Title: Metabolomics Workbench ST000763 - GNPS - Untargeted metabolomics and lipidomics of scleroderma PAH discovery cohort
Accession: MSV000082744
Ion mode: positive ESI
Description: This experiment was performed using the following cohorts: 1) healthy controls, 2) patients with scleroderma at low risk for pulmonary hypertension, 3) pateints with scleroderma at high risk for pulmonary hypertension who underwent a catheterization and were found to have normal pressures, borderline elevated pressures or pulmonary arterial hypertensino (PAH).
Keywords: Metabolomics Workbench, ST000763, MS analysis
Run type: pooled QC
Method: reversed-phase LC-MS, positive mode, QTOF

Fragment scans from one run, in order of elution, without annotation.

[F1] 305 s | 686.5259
675.5417 999 / 686.5234 440 / 184.0744 332 / 638.4516 323 / 514.4573 148 / 492.4762 63 / 676.5547 33 / 474.4905 16 /
656.9758 16 / 497.3743 15 / 474.4545 13 / 657.0101 12 / 628.4791 11

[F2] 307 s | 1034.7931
697.5242 999 / 1034.7927 465 / 638.4598 255 / 698.5353 93 / 973.0827 49 / 999.7610 37 / 910.4709 35 / 697.5922 21 /
1017.7050 12 / 698.4965 10

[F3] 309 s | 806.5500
806.5562 999 / 661.4684 227 / 184.0732 139 / 724.5469 29 / 690.4686 26 / 706.4655 16 / 689.4632 16 / 660.4601 14 /
708.5793 14 / 760.5436 14 / 788.5616 13 / 550.3516 12 / 747.4976 11 / 665.4822 10 / 606.4135 10 / 623.5056 7 /
748.5319 7 / 537.3417 6 / 662.4736 6 / 650.4360 6 / 414.2710 6 / 415.2725 5

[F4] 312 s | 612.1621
281.0511 999 / 355.0698 740 / 297.0826 611 / 612.1624 500 / 595.1357 253 / 223.0636 242 / 207.0320 124 / 299.0613 95 /
373.0793 84 / 266.9989 57 / 371.1015 53 / 265.0197 28 / 248.9889 11

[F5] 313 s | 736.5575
678.5071 999 / 736.5532 363 / 184.0731 198 / 595.4650 23 / 723.5403 16 / 702.5659 14 / 724.5688 13 / 617.1689 13 /
725.5531 12 / 563.0593 11 / 724.5250 10

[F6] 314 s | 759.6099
701.5575 999 / 184.0733 257 / 759.6086 197 / 683.5468 12

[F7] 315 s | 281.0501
281.0520 999 / 265.0201 323 / 248.9877 297 / 207.0341 46 / 239.1658 42 / 191.0012 41 / 205.0214 41 / 84.0859 34 /
197.1014 32 / 100.9731 31 / 127.0861 27 / 151.0309 23 / 73.0467 20 / 85.0373 14 / 222.1179 14 / 239.1418 13 /
161.0034 13 / 98.9783 13 / 198.1242 12 / 196.1069 12 / 180.0754 12 / 263.2233 11 / 203.0009 11 / 192.9864 11 /
198.1579 10 / 154.0798 9 / 138.0316 8 / 133.0970 8

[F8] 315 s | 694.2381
694.2397 999 / 579.5392 335 / 100.1134 260 / 599.0259 31 / 677.0823 26 / 83.0878 24 / 184.0747 19 / 197.0757 14 /
577.6766 14 / 661.0397 11 / 135.0622 8

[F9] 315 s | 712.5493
701.5576 999 / 712.5417 386 / 664.4658 301 / 184.0735 270 / 540.4752 193 / 702.5703 64 / 653.4728 42 / 665.4681 26 /
695.5054 23 / 500.4828 14 / 518.5017 13 / 677.4852 12 / 541.4658 12 / 529.4723 12 / 683.5421 10

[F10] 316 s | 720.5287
720.5334 999 / 500.4829 72 / 690.9965 65 / 518.4898 55 / 184.0729 41 / 461.7950 15 / 391.2823 12 / 280.2563 12 /
680.4342 10 / 691.4929 8 / 650.4214 7 / 661.4698 7 / 558.5139 7 / 654.4247 6 / 219.1718 6 / 185.0769 6 /
262.2514 6 / 701.5722 5 / 688.7747 5

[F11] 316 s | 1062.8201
1062.8179 999 / 723.5412 953 / 701.5581 901 / 724.5411 276 / 575.5068 186 / 540.4850 150 / 664.4572 133 / 184.0725 132 /
700.5333 123 / 725.5413 69 / 664.4810 66 / 725.5765 56 / 699.5530 41 / 672.5015 40 / 634.2069 39 / 702.5670 27 /
634.1625 26 / 699.5232 14 / 672.4861 13

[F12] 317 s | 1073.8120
723.5381 999 / 1073.8125 559 / 664.4630 137 / 724.5386 90 / 707.5690 33 / 540.4811 20

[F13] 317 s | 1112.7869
1112.7957 999 / 723.5540 662 / 725.5640 194 / 724.5453 177 / 723.5231 162 / 1054.7787 145 / 1052.2491 81 / 1053.2643 72 /
1081.7974 55 / 503.2919 50 / 822.5419 48 / 724.5067 45 / 724.5826 45 / 1081.8412 37 / 664.4526 28 / 540.4718 26 /
104.1069 23 / 665.4749 22 / 664.4733 22 / 863.5104 16 / 165.0908 7

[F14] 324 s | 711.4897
652.4681 999 / 528.4755 561 / 146.9820 19 / 709.2717 19 / 488.4818 16 / 506.4947 15

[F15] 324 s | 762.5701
762.5734 999 / 704.5227 741 / 184.0727 212 / 689.5581 87 / 711.5444 25 / 731.5198 15 / 704.5863 15 / 652.4820 15 /
528.4755 14 / 712.5237 14 / 652.4529 14 / 728.5060 13 / 745.5126 13 / 526.3188 12 / 727.6077 12 / 703.5104 12 /
723.5500 10 / 702.2861 10 / 413.2596 9 / 689.6014 8 / 372.3236 8

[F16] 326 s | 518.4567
518.4498 999 / 88.1144 261 / 431.3562 60 / 167.0713 45 / 100.1132 35

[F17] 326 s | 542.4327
542.4299 999 / 507.3251 417 / 114.0679 194 / 225.0083 160 / 235.0254 125 / 507.3516 122 / 222.9985 78 / 501.3609 71 /
237.0350 62 / 525.3474 53 / 525.3992 53 / 495.3110 39 / 493.4250 39 / 477.2938 38 / 264.2683 38 / 429.3499 36 /
501.3483 26 / 477.3170 25 / 253.0195 18 / 253.0352 18 / 253.0487 18 / 222.9846 17 / 196.9832 16 / 196.9688 12

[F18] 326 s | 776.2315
371.1010 999 / 355.0699 691 / 776.2285 691 / 429.0881 628 / 445.1195 623 / 503.1071 465 / 281.0513 452 / 741.1934 416 /
341.0182 357 / 297.0830 214 / 223.0639 201 / 519.1385 182 / 266.9989 167 / 389.1122 100 / 415.0373 97 / 207.0322 59 /
221.0843 41 / 147.0659 39 / 725.1601 38 / 149.0456 28 / 315.0926 22 / 326.9658 21 / 73.0490 18 / 773.7521 17 /
184.0732 15 / 167.0551 15 / 593.1541 14 / 324.9883 14

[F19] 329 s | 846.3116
846.3074 999 / 88.1134 262 / 788.5381 33 / 663.4962 30 / 730.5479 28 / 787.5179 25 / 88.0789 20 / 786.5320 16 /
753.5408 16 / 787.4496 12 / 759.5600 12 / 522.9843 10 / 184.0688 6

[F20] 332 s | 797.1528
797.1578 999 / 752.5317 93 / 752.5076 89 / 502.3294 74 / 737.4589 72 / 738.4676 57 / 624.0544 55 / 184.0697 53 /
738.4973 52 / 547.4473 45 / 702.0828 44 / 778.5099 43 / 569.4338 42 / 686.0501 39 / 593.4570 37 / 702.1137 35 /
712.5464 32 / 535.9749 31 / 534.9788 31 / 754.5179 30 / 612.0435 27 / 535.9551 27 / 624.0283 26 / 767.0165 24 /
765.9865 24 / 146.9788 24 / 737.5139 24 / 776.5087 18

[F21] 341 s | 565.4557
565.4588 999 / 489.3934 468 / 59.0615 192 / 429.3690 160 / 177.0910 41 / 131.0814 18 / 137.0987 6

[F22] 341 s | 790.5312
790.5428 999 / 778.5337 264 / 703.5719 225 / 184.0715 97 / 732.5450 60 / 719.4545 41 / 595.4671 41 / 601.5137 40 /
607.4634 38 / 731.4675 36 / 757.5612 34 / 619.4667 25 / 743.4810 25 / 760.5468 23 / 756.5602 22 / 780.5562 20 /
725.5519 18 / 778.6193 16 / 773.5631 16 / 605.5534 15 / 779.5295 13 / 731.5050 13 / 185.0755 12 / 755.5833 12 /
146.9807 12 / 731.4243 11 / 788.0195 11 / 773.5204 7

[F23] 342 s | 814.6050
756.5518 999 / 814.5977 280 / 184.0732 119 / 631.4655 35 / 755.4615 34

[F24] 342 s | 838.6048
780.5530 999 / 838.6037 230 / 184.0734 111 / 578.5247 13

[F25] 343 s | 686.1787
686.1791 999 / 355.0701 742 / 371.1011 639 / 281.0513 162 / 429.0907 126 / 266.9977 110 / 341.0183 73 / 297.0809 61 /
223.0626 61 / 445.1192 53 / 373.0817 30 / 207.0317 29 / 447.0949 11 / 73.0482 11 / 184.0722 11 / 225.0433 8 /
369.9180 8 / 250.9642 8

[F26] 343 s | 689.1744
689.1796 999 / 184.0735 312 / 357.0726 255 / 373.1021 199 / 356.0681 180 / 372.1002 179 / 374.1020 177 / 358.0647 160 /
355.0696 142 / 371.1019 122 / 282.0505 65 / 223.0643 64 / 268.9971 51 / 267.9967 48 / 431.0980 39 / 432.0913 37 /
266.9919 36 / 342.0303 36 / 548.4760 33 / 297.0872 31 / 283.0472 30 / 343.0135 29 / 299.0791 29 / 281.0439 28 /
547.4690 28 / 448.1089 25 / 548.4519 23 / 341.0277 22

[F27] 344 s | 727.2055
668.4854 999 / 544.4952 398 / 667.4833 315 / 184.0730 220 / 543.4891 217 / 542.4933 129 / 666.4750 65 / 725.5665 29

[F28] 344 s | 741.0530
725.5557 999 / 703.5721 570 / 184.0728 323 / 741.0545 255 / 666.4929 171 / 682.4643 134 / 542.4982 126 / 666.4739 86 /
726.5507 81 / 595.4753 67 / 719.4512 60 / 725.6100 26 / 558.4695 25 / 487.3076 24 / 595.4420 21 / 146.9826 17 /
162.9591 15 / 502.3349 14 / 725.6216 12 / 719.4854 12 / 574.4826 10 / 573.4918 10

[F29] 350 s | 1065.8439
703.5730 999 / 725.5555 650 / 1065.8441 439 / 184.0745 136 / 666.4847 107 / 782.5617 50 / 704.5782 36 / 542.4865 34 /
726.5549 33 / 783.5637 31 / 756.5627 19 / 666.4521 18 / 783.6010 16 / 685.5682 13 / 782.6085 13

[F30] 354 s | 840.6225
782.5671 999 / 184.0737 134 / 757.5579 11

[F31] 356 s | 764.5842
623.5032 999 / 184.0734 185 / 706.5384 171 / 337.2743 88 / 751.5740 15 / 579.5333 11

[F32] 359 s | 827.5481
827.5424 999 / 184.0730 905 / 644.5346 361 / 768.5332 222 / 740.5198 74 / 472.2493 72 / 782.5558 68 / 769.5543 61 /
769.5765 59 / 768.5106 52 / 809.6531 51 / 185.0763 47 / 825.0477 40 / 806.5753 39

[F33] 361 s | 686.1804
355.0713 999 / 371.1024 856 / 686.1821 781 / 281.0521 242 / 267.0003 147 / 429.0893 124 / 223.0643 121 / 297.0827 111 /
373.0815 52 / 207.0335 45 / 669.1585 45 / 341.0206 36 / 447.1021 20 / 73.0491 13

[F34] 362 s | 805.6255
805.6182 999 / 184.0739 241 / 782.5685 30 / 746.4769 27 / 622.4848 26 / 732.5596 12 / 787.6066 10 / 621.4828 9 /
783.5687 8 / 745.4843 7 / 645.4779 5

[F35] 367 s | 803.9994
782.5684 999 / 783.5673 878 / 745.4741 557 / 184.0732 543 / 621.4855 496 / 784.5763 348 / 758.5682 156 / 599.5024 61 /
185.0757 57 / 146.9818 22 / 603.5255 18 / 125.0009 16 / 802.0117 15 / 801.9670 14 / 86.0972 10 / 186.0786 10

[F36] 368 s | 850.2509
850.2474 999 / 355.0699 654 / 371.1009 504 / 445.1191 315 / 429.0885 267 / 815.2119 264 / 341.0175 181 / 281.0510 165 /
503.1061 99 / 266.9993 73 / 297.0816 65 / 519.1374 62 / 223.0640 57 / 577.1242 49 / 415.0366 28 / 221.0836 25 /
389.1107 18 / 207.0309 17 / 593.1559 17 / 463.1299 16 / 799.1769 15 / 147.0654 12 / 73.0485 7

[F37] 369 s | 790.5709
790.5688 999 / 782.5668 396 / 184.0731 173 / 649.5184 55 / 478.3311 10 / 605.5524 9 / 758.5749 9 / 526.3293 9 /
479.3279 5

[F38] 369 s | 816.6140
758.5678 999 / 816.6110 304 / 184.0727 156 / 782.5681 19

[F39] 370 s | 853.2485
853.2490 999 / 357.0672 112 / 356.0717 112 / 818.2106 103 / 355.0713 88 / 372.1044 81 / 373.1022 59 / 447.1187 59 /
358.0671 54 / 374.0996 49 / 430.0880 49 / 448.1266 45 / 371.1046 44 / 445.1206 40 / 342.0122 39 / 432.0806 37 /
431.0891 37 / 343.0167 33 / 223.0648 30 / 282.0489 23 / 283.0462 23 / 281.0490 23 / 341.0205 23 / 521.1401 21 /
373.0850 19 / 506.1093 14 / 446.1105 14 / 267.9985 13

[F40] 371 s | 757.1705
184.0729 999 / 185.0760 136

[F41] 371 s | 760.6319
184.0724 999 / 185.0751 571 / 186.0769 350 / 758.1480 121 / 124.9996 82 / 86.0979 33 / 498.3443 26 / 497.3407 25

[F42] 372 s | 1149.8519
758.5671 999 / 759.5719 628 / 782.5612 616 / 783.5723 269 / 781.5524 226 / 1149.8429 200 / 780.5511 194 / 184.0728 103 /
760.5750 100 / 761.5767 18 / 723.4802 14 / 722.4655 14 / 721.4694 12 / 772.5870 11 / 756.1355 10 / 597.4897 10

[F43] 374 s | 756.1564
184.0724 999 / 185.0748 89 / 124.9993 38

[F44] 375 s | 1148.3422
780.5447 999 / 758.5676 639 / 1148.3303 304 / 759.5670 77 / 781.5460 67 / 721.4689 66 / 184.0725 48 / 597.4867 27 /
746.5619 12

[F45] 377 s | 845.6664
758.5681 999 / 787.5931 157 / 845.6555 135 / 184.0729 129 / 786.5876 36 / 784.5792 27 / 746.5711 12 / 806.5739 11

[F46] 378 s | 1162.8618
784.5840 999 / 758.5649 821 / 759.5678 380 / 1162.8468 330 / 785.5858 277 / 782.5630 226 / 184.0724 137 / 783.5662 132 /
781.5527 107 / 808.5753 102 / 807.5702 102 / 780.5572 80 / 809.5753 63 / 747.5699 60 / 786.5825 54 / 760.5773 49 /
781.5873 42 / 808.6025 38 / 748.5812 37 / 806.5546 34 / 722.4771 33 / 806.5812 31 / 746.5625 25 / 748.5086 22 /
786.6163 21 / 809.5532 20 / 746.5830 18 / 787.5739 18

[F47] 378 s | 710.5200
361.2730 999 / 350.2464 558 / 569.4907 360 / 265.2563 72 / 484.2932 57 / 337.2563 55 / 424.2785 55 / 692.4837 53 /
252.2718 50 / 692.5087 35 / 121.0979 33 / 129.0572 30 / 503.1049 30 / 406.2711 27 / 107.0879 24 / 131.0829 19 /
364.2651 19 / 484.2729 18 / 119.0857 18 / 612.5478 17 / 269.2262 16 / 577.5238 16

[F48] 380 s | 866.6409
808.5837 999 / 866.6362 287 / 184.0730 105 / 606.5518 60 / 605.5528 15

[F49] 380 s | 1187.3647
806.5616 999 / 784.5844 719 / 1187.3542 580 / 807.5652 167 / 785.5916 134 / 808.5811 126 / 782.5726 80 / 809.5865 73 /
184.0730 51 / 804.5496 43 / 758.5666 37 / 830.5595 35 / 780.5599 34 / 747.4959 30 / 831.5533 29 / 786.5901 27 /
759.5834 27 / 623.5029 26 / 783.5774 24 / 781.5418 21 / 747.4768 20 / 781.5195 20 / 747.5544 19 / 810.5859 18 /
759.5583 17 / 780.5266 17 / 805.5392 17 / 808.6258 16

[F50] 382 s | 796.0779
184.0737 999 / 784.5862 758 / 785.5885 686 / 796.0731 178 / 747.4946 100 / 748.4976 91 / 623.5025 86 / 624.5057 69 /
790.5678 49 / 786.5968 42 / 794.0551 22 / 125.0005 15 / 185.0788 15 / 602.5188 13 / 601.5236 12 / 528.3469 11 /
510.3586 11 / 787.5977 11 / 146.9819 10

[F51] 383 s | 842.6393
784.5846 999 / 842.6343 239 / 184.0740 114 / 657.5741 12
